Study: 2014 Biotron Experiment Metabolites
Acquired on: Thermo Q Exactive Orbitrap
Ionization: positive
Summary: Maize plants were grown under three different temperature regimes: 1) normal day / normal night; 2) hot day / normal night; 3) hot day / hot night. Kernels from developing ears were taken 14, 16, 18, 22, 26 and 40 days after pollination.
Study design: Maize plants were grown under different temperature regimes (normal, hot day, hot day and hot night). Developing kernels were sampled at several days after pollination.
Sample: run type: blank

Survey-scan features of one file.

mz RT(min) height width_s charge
337.1048 13.70 4.2e5 5 -
83.0812 13.70 1.8e5 4 -
313.2363 13.70 1.8e5 8 1
291.2533 13.70 1.0e5 5 -
315.1229 13.70 7.1e4 4 -
101.0984 13.70 5.0e4 5 -
319.2246 13.70 4.1e4 4 -
308.2792 13.71 1.9e5 4 1
285.2424 13.71 4.6e4 5 -
83.0408 13.71 1.8e5 2 -
307.2241 13.72 7.1e4 5 -
270.2428 13.73 1.1e5 4 -
292.2246 13.73 8.3e4 5 -
328.2482 13.73 4.3e4 9 -
110.5222 13.74 2.2e5 23 -
89.5072 13.74 1.7e5 3 -
499.3142 13.74 1.0e5 4 1
457.3041 13.75 1.7e5 4 1
444.3094 13.75 1.1e5 4 1
430.2924 13.76 6.8e4 5 -
101.0827 13.76 4.2e4 11 -
454.3296 13.76 4.1e4 9 -
121.0513 13.77 1.1e5 160 -
101.0983 13.77 5.5e4 15 -
83.0812 13.77 1.9e5 4 -
83.0770 13.78 7.2e4 9 -
269.2089 13.79 2.2e5 5 1
247.2268 13.80 2.0e5 5 1
89.5072 13.80 1.6e5 3 -
85.0678 13.80 4.4e4 28 -
89.5072 13.81 1.6e5 2 -
83.0694 13.82 1.8e5 3 -
170.0965 13.82 1.1e5 5 -
399.2634 13.82 6.6e4 32 -
85.0403 13.82 5.5e4 135 -
83.0456 13.82 6.9e4 5 -
309.2539 13.83 9.1e4 5 1
159.1382 13.83 4.7e4 6 -
331.2357 13.84 5.2e4 5 -
316.2842 13.84 1.3e5 5 1
112.0397 13.84 3.9e4 50 -
83.0816 13.85 1.9e5 2 -
83.0527 13.86 2.0e5 16 -
327.3008 13.86 9.6e4 6 -
354.3111 13.86 2.4e5 5 1
334.2147 13.86 6.8e4 5 -
89.5072 13.87 1.7e5 5 -
83.0726 13.87 7.2e4 9 -
341.3165 13.87 6.7e4 5 -
277.2161 13.87 4.6e4 16 -
372.3475 13.88 6.4e4 5 -
117.0664 13.88 4.7e4 138 -
211.2059 13.88 4.1e4 13 -
83.0492 13.88 4.1e4 5 -
164.0933 13.89 5.2e4 44 -
313.2372 13.89 9.9e4 8 -
161.0823 13.89 7.3e4 12 -
373.2711 13.89 4.4e4 22 -
268.2273 13.89 4.2e4 19 -
175.0980 13.90 6.2e4 45 -
281.2478 13.90 4.0e4 7 -
335.2193 13.90 1.2e5 7 1
330.2641 13.90 8.9e4 6 -
240.2320 13.91 2.3e5 31 -
279.1015 13.91 1.3e5 4 1
123.0556 13.91 7.2e4 162 -
251.0704 13.91 4.7e4 4 -
286.2377 13.92 7.8e4 5 -
136.1123 13.92 5.7e4 107 -
291.1931 13.92 5.5e4 6 -
83.0773 13.93 7.4e4 4 -
241.2355 13.93 4.2e4 24 -
112.0874 13.95 1.3e5 122 -
121.0765 13.95 8.2e4 116 -
81.5211 13.95 2.5e5 4 -
271.2271 13.95 1.4e5 16 -
308.2222 13.95 7.0e4 7 -
204.1383 13.97 1.2e5 4 -
130.5220 13.97 4.1e4 34 -
113.0715 13.97 2.2e5 177 -
331.2355 13.97 5.0e4 5 -
311.2213 13.98 1.0e5 9 -
136.0509 13.98 5.4e4 82 -
151.0868 13.98 5.4e4 138 -
89.5072 13.98 1.8e5 3 -
309.2541 13.99 8.4e4 6 -
101.0455 13.99 4.2e4 4 -
333.2038 13.99 4.1e4 14 -
83.0811 13.99 1.8e5 5 -
101.0606 13.99 6.0e4 2 -
83.0708 14.00 1.2e5 2 -
327.3009 14.01 5.9e4 5 -
354.3111 14.02 1.2e5 6 1
111.0445 14.02 5.0e4 49 -
319.2434 14.03 1.5e5 6 -
270.2428 14.03 9.7e4 4 -
524.3716 14.03 4.8e4 16 -
145.0762 14.03 4.6e4 48 -
341.3166 14.03 3.9e4 5 -
135.0667 14.04 1.9e5 147 -
89.5072 14.04 1.6e5 4 -
72.0452 14.04 9.7e4 130 -
110.0969 14.04 5.1e4 61 -
164.0821 14.04 4.1e4 25 -
100.0512 14.05 6.3e4 33 -
235.1694 14.05 5.7e4 5 -
159.0668 14.05 5.6e4 27 -
107.0610 14.05 4.4e4 35 -
84.0563 14.06 2.5e5 135 -
209.1539 14.06 1.4e5 4 -
123.0669 14.06 1.0e5 32 -
134.0967 14.06 4.1e4 61 -
81.5211 14.07 2.2e5 5 -
308.0891 14.07 1.7e5 6 -
89.5072 14.07 1.6e5 2 -
221.1539 14.07 8.3e4 6 -
101.0606 14.07 6.7e4 3 -
243.1356 14.08 6.3e4 5 -
187.0978 14.09 4.5e4 17 -
110.5222 14.09 2.4e5 7 -
226.2166 14.10 4.9e4 7 -
89.5072 14.11 1.9e5 4 -
258.2793 14.11 4.6e4 18 -
282.2064 14.11 3.9e4 5 -
81.5211 14.11 1.9e5 7 -
272.2586 14.11 1.0e5 5 -
173.0822 14.11 5.2e4 37 -
108.0561 14.12 2.8e5 134 -
134.0716 14.12 2.8e5 136 1
95.0610 14.13 3.5e5 103 1
122.0718 14.13 3.2e5 136 1
101.0605 14.13 6.7e4 3 -
146.0715 14.13 6.4e4 62 -
147.0667 14.13 6.0e4 31 -
120.0813 14.13 4.7e4 30 -
159.0920 14.13 4.5e4 98 -
149.0825 14.13 1.3e5 112 -
150.0664 14.13 4.8e4 50 -
126.0917 14.14 6.0e4 121 -
160.0872 14.15 7.1e4 73 -
85.0516 14.15 4.7e4 118 -
722.5055 14.15 4.6e4 12 -
109.0766 14.16 4.2e5 235 -
112.0762 14.16 9.0e4 118 -
269.2112 14.17 1.6e5 6 1
199.0980 14.17 4.2e4 24 -
89.5072 14.18 1.7e5 5 -
678.4779 14.18 6.6e4 10 -
191.0858 14.18 4.6e4 6 -
83.0811 14.18 2.0e5 4 -
85.0678 14.18 4.0e4 14 -
279.2320 14.22 1.5e5 13 -
94.0406 14.22 8.3e4 124 -
83.0529 14.23 2.1e5 10 -
101.0605 14.23 8.4e4 4 -
172.0870 14.23 4.2e4 64 -
174.1029 14.24 6.3e4 73 -
81.5211 14.25 1.5e5 2 -
99.0923 14.26 5.9e4 29 -
149.1076 14.26 5.0e4 80 -
89.5072 14.26 1.7e5 3 -
634.4525 14.26 1.1e5 10 1
249.1849 14.26 9.6e4 4 -
83.0815 14.27 2.1e5 7 -
363.2197 14.27 1.4e5 5 1
324.2894 14.27 4.6e4 11 -
150.0777 14.27 7.4e4 73 -
85.0677 14.27 4.1e4 4 -
295.2267 14.28 2.4e5 32 1
83.0694 14.28 2.0e5 12 -
83.0520 14.29 1.2e5 4 -
161.1075 14.30 5.7e4 30 -
317.2091 14.30 5.1e4 6 -
110.5222 14.30 2.3e5 11 -
89.5072 14.32 1.6e5 2 -
81.5211 14.32 1.4e5 4 -
255.2317 14.32 6.8e4 5 -
278.1831 14.32 5.3e4 4 -
203.1069 14.32 5.2e4 5 -
590.4258 14.32 1.3e5 11 1
322.2375 14.32 4.0e4 5 -
221.1173 14.34 4.6e5 4 1
294.2070 14.34 4.2e5 4 1
277.1800 14.34 2.5e5 4 -
83.0415 14.34 2.1e5 7 -
361.2350 14.35 4.4e4 3 -
295.2464 14.35 4.1e4 18 -
83.0769 14.36 7.0e4 5 -
322.2949 14.36 5.3e4 5 -
89.5072 14.38 2.1e5 9 -
294.2428 14.39 1.6e5 22 -
123.0492 14.39 1.2e5 9 -
83.0810 14.39 2.2e5 10 -
83.0530 14.39 2.0e5 3 -
546.4003 14.39 1.6e5 11 1
158.0715 14.39 4.0e4 75 -
312.2535 14.40 1.4e5 6 -
283.2632 14.40 4.2e4 9 -
320.2559 14.40 1.1e5 5 -
334.2354 14.41 4.9e4 6 -
